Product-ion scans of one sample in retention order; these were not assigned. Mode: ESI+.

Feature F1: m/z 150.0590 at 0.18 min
strong (>30%): 105.031 110.006 128.017 132.002 137.059 146.027
medium (5-30%): 86.990

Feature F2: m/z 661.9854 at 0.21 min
strong (>30%): 659.988
medium (5-30%): 122.923 274.869
weak (<5%): 190.911 219.023 248.877 258.894 292.841 322.890 358.827 365.066 392.957 410.836 426.825 460.881 490.821 547.669 661.986

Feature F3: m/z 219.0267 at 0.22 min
strong (>30%): 219.026
medium (5-30%): 84.041 105.011 128.017 129.001 142.046 147.020 159.079 160.014 165.016 177.039 200.041 201.109 204.053 207.064 209.053
weak (<5%): 129.064 214.032

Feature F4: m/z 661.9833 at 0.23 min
strong (>30%): 659.983
medium (5-30%): 161.033 190.907 227.031 257.048 271.133 322.070 329.066 335.153 356.790 362.101 413.973 479.114 518.184 524.069 618.212 641.268 660.054

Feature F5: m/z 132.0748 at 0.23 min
strong (>30%): 132.075
medium (5-30%): 90.050
weak (<5%): 86.056 87.038 97.025 99.045 115.080 124.022

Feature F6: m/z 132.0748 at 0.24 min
strong (>30%): 132.074
medium (5-30%): 90.051
weak (<5%): 77.005 85.072 86.058 87.046 91.054 100.021 101.055 114.051 114.090 115.050 115.098 116.073 122.013 124.014

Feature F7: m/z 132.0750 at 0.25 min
strong (>30%): 132.075
medium (5-30%): 90.051
weak (<5%): 85.006 85.019 86.094 86.973 111.028 118.033

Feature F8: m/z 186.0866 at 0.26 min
strong (>30%): 186.086
medium (5-30%): 83.012 98.093 111.027 116.952 124.036 140.056 141.960 152.056 155.026 161.030 161.924 163.934 167.062 168.080 175.017
weak (<5%): 153.040 155.966

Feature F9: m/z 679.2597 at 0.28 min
strong (>30%): 337.105 365.136
medium (5-30%): 338.098 366.139 380.989
weak (<5%): 184.928 214.001 325.098 338.140 367.142 369.946 460.884 464.056 469.541 472.162 508.057 514.573 622.034

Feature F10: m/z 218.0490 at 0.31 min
strong (>30%): 203.025 218.048
medium (5-30%): 101.983 105.031 108.040 145.004 165.007 169.993 184.868 186.099 188.983 194.983 199.041 200.049 200.087 202.110 204.029 215.025

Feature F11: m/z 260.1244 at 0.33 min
strong (>30%): 260.123
medium (5-30%): 105.026 132.069 151.068 187.043 196.136 197.116 198.088 198.915 205.083 215.108 222.071 229.084 230.873 242.113 243.049 244.119 249.009

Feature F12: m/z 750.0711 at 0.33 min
strong (>30%): 129.050
medium (5-30%): 130.052 246.978 271.035 389.994 430.073 435.982 452.679 469.956 499.002 507.033 517.315 527.579 568.987 585.899 593.132 599.977 644.010

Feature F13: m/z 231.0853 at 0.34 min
strong (>30%): 231.084
medium (5-30%): 105.032 130.975 143.085 149.059 149.094 166.044 179.018 181.969 184.070 188.009 188.995 190.982 192.019 209.042 211.101 221.072 229.150

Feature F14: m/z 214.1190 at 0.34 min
strong (>30%): 214.119
medium (5-30%): 82.061 84.958 114.066 125.981 141.012 155.077 165.052 168.043 175.118 179.103 186.007 193.100 194.970 196.107 197.111
weak (<5%): 100.048 116.069

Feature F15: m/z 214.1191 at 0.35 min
strong (>30%): 214.120
medium (5-30%): 82.062 172.032 196.105
weak (<5%): 84.954 97.025 101.064 125.110 125.988 128.950 170.062 172.076 172.952 183.132 191.019 193.066 197.114 205.962

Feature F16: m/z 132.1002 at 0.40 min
strong (>30%): 86.092 132.102
medium (5-30%): 120.023
weak (<5%): 78.056 90.972 104.004

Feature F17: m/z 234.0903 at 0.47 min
strong (>30%): 85.023 105.034 128.050 140.044 148.986 153.056 160.992 175.086 177.003 189.063 200.058 209.926 212.965 215.092 217.062 217.169 218.061 221.926

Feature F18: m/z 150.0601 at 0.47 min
strong (>30%): 105.030 150.060
medium (5-30%): 132.000 134.977

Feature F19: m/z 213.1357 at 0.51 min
strong (>30%): 213.135
medium (5-30%): 84.955 105.030 107.949 143.996 146.958 154.995 168.080 168.983 171.023 172.972 177.072 185.047 189.008 194.089 195.077 195.137 196.111

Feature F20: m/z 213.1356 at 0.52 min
strong (>30%): 103.931 113.083 121.023 128.946 131.975 139.023 142.083 143.998 150.063 177.054 182.005 182.079 193.929 194.097 195.118 196.113 197.014 201.024

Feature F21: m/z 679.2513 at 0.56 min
strong (>30%): 337.103 365.136
medium (5-30%): 196.104 200.096 217.043 336.092 338.108 339.124 366.138 366.199 367.164 369.950 490.451 570.734 572.034 574.987 626.879 638.934

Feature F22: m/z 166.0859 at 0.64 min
strong (>30%): 120.078 166.083
medium (5-30%): 84.958 149.062 163.024
weak (<5%): 105.031 120.045 125.985 145.032 151.003 155.038

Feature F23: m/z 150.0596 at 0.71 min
strong (>30%): 105.034 132.002 145.028 150.061

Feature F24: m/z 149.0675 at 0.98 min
strong (>30%): 105.031
medium (5-30%): 130.048

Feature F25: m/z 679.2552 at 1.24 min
strong (>30%): 337.107 365.135
medium (5-30%): 186.957 338.106 366.140 462.163 486.367 490.292 531.564 535.515 552.831 569.342 587.925 587.974 589.026 600.180 622.022 626.865

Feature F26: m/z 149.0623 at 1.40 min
strong (>30%): 102.058 105.030 106.034 116.926 125.037 130.010

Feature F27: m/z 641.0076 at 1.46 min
strong (>30%): 249.053 399.280 423.972 445.128 451.050 482.430 504.886 507.726 531.141 538.008 551.164 562.166 582.034 594.782 600.812 602.010 602.081 622.106

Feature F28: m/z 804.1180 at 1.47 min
strong (>30%): 183.099
medium (5-30%): 184.101 185.106 644.011
weak (<5%): 334.105 351.084 406.016 461.930 464.492 483.854 602.982 637.945 677.567 692.839

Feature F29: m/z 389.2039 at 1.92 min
strong (>30%): 389.203
medium (5-30%): 105.028 132.076 183.111 208.102 243.083 248.095 249.036 277.100 297.042 299.117 315.170 349.016 352.304 353.201 368.129 371.192 387.160

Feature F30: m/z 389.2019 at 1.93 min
strong (>30%): 389.206
medium (5-30%): 146.080 204.962 209.103 211.062 216.007 220.869 223.064 240.061 241.079 263.947 272.023 300.896 345.072 357.147 361.147 382.011

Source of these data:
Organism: Homo sapiens
Mass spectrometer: maXis
This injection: material: feces; clinical group: healthy
Study: DrugMetabolism
